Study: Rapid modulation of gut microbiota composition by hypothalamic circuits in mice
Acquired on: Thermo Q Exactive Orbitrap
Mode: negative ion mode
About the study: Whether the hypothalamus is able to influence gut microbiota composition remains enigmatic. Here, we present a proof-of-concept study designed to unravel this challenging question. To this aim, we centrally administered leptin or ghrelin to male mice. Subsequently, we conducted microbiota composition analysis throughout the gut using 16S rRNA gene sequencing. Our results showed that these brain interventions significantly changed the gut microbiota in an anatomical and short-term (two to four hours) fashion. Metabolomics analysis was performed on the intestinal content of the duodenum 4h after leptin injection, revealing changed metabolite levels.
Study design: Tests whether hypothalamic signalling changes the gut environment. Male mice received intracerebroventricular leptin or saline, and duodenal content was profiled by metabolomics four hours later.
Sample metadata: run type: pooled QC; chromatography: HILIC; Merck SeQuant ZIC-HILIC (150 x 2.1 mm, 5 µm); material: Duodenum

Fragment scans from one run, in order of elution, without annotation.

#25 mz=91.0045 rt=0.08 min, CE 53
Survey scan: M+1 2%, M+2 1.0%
- strong (> 30 %): 54.3284 55.6642

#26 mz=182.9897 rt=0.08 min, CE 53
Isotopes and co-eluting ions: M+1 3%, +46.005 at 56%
- strong (> 30 %): 68.9958
- medium (10–30 %): 112.9871

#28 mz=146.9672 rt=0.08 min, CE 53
- strong (> 30 %): 61.9883

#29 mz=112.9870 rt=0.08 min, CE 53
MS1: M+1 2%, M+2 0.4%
- strong (> 30 %): 68.9958

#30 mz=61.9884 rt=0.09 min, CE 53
- strong (> 30 %): 61.9883

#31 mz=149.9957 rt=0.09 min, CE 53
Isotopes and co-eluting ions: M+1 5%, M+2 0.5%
- strong (> 30 %): 51.1355 55.2818 67.2261 106.0058 149.9960
- medium (10–30 %): 50.9228 59.4087

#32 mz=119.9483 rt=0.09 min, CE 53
- strong (> 30 %): 61.9884

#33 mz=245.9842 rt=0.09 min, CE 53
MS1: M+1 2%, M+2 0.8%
- strong (> 30 %): 61.9883

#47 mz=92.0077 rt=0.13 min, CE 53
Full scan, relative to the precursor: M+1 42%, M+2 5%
- strong (> 30 %): 52.6745 55.5060 58.9878 62.2234 82.1248

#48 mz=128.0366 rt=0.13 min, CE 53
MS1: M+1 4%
- strong (> 30 %): 128.0367
- medium (10–30 %): 50.5354 56.9790 73.2483 91.9884 114.4688

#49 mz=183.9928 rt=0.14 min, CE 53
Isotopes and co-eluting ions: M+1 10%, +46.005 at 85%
- strong (> 30 %): 68.9958 69.9992
- medium (10–30 %): 112.9871 113.9902
- weak (≤ 10 %): 94.0433

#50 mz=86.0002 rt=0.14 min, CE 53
- strong (> 30 %): 86.0002
- weak (≤ 10 %): 53.2457 56.1410 58.2298 73.2168 73.4880 75.9243

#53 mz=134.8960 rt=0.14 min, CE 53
- strong (> 30 %): 99.9269 134.8962
- medium (10–30 %): 92.0263
- weak (≤ 10 %): 65.0147

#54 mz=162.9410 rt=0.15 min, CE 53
- strong (> 30 %): 61.9883

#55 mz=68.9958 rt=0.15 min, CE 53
- strong (> 30 %): 55.8441 55.8785 58.2772 60.1754 64.0535 67.1248 67.2385

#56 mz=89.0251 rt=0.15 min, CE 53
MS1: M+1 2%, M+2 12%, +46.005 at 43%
- strong (> 30 %): 89.0252
- medium (10–30 %): 50.0304 53.3235 57.3722 59.1800 64.9096

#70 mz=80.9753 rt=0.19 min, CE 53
- strong (> 30 %): 57.8953 59.0344 60.9035 60.9077 63.9839 72.0088 74.0408 78.0501

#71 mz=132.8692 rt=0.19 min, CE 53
- strong (> 30 %): 68.9958 71.0140 115.0051 132.8691
- medium (10–30 %): 112.9870
- weak (≤ 10 %): 60.9620 70.9387

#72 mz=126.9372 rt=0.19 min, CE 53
- strong (> 30 %): 82.9466
- medium (10–30 %): 91.9890 98.1142

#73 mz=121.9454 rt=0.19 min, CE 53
- strong (> 30 %): 61.9883

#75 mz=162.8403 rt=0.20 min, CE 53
- strong (> 30 %): 61.9883
- medium (10–30 %): 162.8406

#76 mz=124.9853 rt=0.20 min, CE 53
- strong (> 30 %): 61.9883
- weak (≤ 10 %): 53.0069 91.9921 96.9613

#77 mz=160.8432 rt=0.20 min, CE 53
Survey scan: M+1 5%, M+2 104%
- strong (> 30 %): 50.9231 53.0710 60.9585 71.0575 91.9899 133.1427 160.8434

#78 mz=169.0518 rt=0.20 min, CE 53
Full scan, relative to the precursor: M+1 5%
- strong (> 30 %): 83.0142 85.0302 91.9904 101.0714 169.0518

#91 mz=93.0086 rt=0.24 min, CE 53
- strong (> 30 %): 65.0145 65.9986 93.0105

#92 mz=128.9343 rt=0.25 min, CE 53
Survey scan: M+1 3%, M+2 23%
- strong (> 30 %): 84.9437 99.9271
- medium (10–30 %): 82.8474 97.1859

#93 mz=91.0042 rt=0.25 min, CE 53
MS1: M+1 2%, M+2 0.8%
- strong (> 30 %): 54.1656 68.1531 71.2705 73.9611 77.3660

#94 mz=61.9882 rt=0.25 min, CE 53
- strong (> 30 %): 61.9884

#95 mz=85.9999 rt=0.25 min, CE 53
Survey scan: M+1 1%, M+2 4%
- strong (> 30 %): 86.0002
- weak (≤ 10 %): 51.8579 52.0175 52.0218 55.5949 58.7885 61.2000 71.3182 79.1249

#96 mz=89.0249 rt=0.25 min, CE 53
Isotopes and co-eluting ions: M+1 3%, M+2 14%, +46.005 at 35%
- strong (> 30 %): 89.0252
- medium (10–30 %): 55.3710 61.6471 86.7555
- weak (≤ 10 %): 50.4783

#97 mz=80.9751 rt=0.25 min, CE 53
- strong (> 30 %): 58.5103 60.5539 65.7566

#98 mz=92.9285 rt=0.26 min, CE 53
- strong (> 30 %): 65.0146 65.9984 92.9290

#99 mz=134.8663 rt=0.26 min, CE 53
- strong (> 30 %): 99.9268 134.8667
- medium (10–30 %): 65.0146 91.9917 92.0264
- weak (≤ 10 %): 85.0963

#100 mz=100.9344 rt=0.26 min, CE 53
- strong (> 30 %): 75.0822 100.9347

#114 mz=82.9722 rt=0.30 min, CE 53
- strong (> 30 %): 63.4116 73.6539 78.7451

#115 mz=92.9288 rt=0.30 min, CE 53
- strong (> 30 %): 61.0556 65.0146 65.9985 92.9290

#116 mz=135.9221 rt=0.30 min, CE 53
- strong (> 30 %): 61.9883
- weak (≤ 10 %): 58.9350

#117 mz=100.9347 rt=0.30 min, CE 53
- strong (> 30 %): 51.8480 55.2673 60.4358 91.9894 95.2566 100.9347

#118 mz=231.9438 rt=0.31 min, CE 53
- strong (> 30 %): 61.9884
- medium (10–30 %): 99.9268
- weak (≤ 10 %): 55.9371 67.8986 145.0307

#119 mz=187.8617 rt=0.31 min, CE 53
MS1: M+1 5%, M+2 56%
- strong (> 30 %): 61.9883 141.8694
- medium (10–30 %): 91.9907 144.9421 159.8799

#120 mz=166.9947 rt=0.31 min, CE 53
- strong (> 30 %): 68.9958
- medium (10–30 %): 79.8179 130.1948

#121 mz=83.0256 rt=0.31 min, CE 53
- strong (> 30 %): 83.0256
- medium (10–30 %): 50.0510

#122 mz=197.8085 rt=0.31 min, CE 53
- strong (> 30 %): 61.9884 87.1199 91.9909 126.8504 162.8410 164.8024
- medium (10–30 %): 52.0042

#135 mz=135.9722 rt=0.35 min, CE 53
- strong (> 30 %): 61.9883
- medium (10–30 %): 91.9904 135.9720
- weak (≤ 10 %): 100.9271 125.9525

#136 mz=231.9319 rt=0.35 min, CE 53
- strong (> 30 %): 61.9883
- medium (10–30 %): 99.9269 166.6459
- weak (≤ 10 %): 56.2374 57.5272 80.2486 86.7959 124.8894 180.7368

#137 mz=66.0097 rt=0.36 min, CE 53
- strong (> 30 %): 66.0098
- weak (≤ 10 %): 52.7315 54.5553 57.1644 58.7902 61.2468 63.7346

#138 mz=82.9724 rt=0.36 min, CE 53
- strong (> 30 %): 64.2669

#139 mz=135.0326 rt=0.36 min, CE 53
- strong (> 30 %): 65.0146 92.0262 99.9268 135.0328
- medium (10–30 %): 66.0097 78.9148 91.9900 110.0208

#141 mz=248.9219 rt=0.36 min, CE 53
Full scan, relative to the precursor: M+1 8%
- strong (> 30 %): 99.9271 159.2216
- medium (10–30 %): 52.3478 76.9988 89.3096 182.8451

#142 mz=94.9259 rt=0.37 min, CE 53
- strong (> 30 %): 52.0146 89.1155 91.9895 94.9262

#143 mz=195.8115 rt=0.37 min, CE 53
- strong (> 30 %): 61.3183 73.7355 74.7941 77.5213 78.2884 80.7024 86.3262 90.0834 160.8433
- medium (10–30 %): 77.2827 86.9190

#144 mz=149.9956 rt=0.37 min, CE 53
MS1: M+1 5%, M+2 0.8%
- strong (> 30 %): 50.5610 80.8098 91.9910 92.9287 123.6891 125.2756 130.3896 130.5323

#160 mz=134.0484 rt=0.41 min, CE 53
- strong (> 30 %): 56.6244 63.3810 64.6621 75.2238 83.3540 86.3885 91.9912 134.0486

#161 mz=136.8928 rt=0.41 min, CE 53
- strong (> 30 %): 65.9986 99.9267 136.8932

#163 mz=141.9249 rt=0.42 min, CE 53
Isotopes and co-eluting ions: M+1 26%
- strong (> 30 %): 99.9267
- medium (10–30 %): 65.9473 91.9886 109.9356

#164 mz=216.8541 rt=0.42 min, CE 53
- strong (> 30 %): 61.9885 91.9918 93.9818 99.9265 164.0156

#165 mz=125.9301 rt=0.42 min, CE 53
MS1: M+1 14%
- strong (> 30 %): 52.7435 55.8290 61.7834 61.8385 75.3060 83.7319 87.6250 91.9901 98.5953 113.8408 125.9304

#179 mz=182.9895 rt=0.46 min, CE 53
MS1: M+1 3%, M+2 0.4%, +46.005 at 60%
- strong (> 30 %): 68.9958
- medium (10–30 %): 112.9871

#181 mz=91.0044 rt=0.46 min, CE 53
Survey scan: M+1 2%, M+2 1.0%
- strong (> 30 %): 62.8690

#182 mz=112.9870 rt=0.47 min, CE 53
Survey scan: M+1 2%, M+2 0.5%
- strong (> 30 %): 68.9959
- weak (≤ 10 %): 112.9872
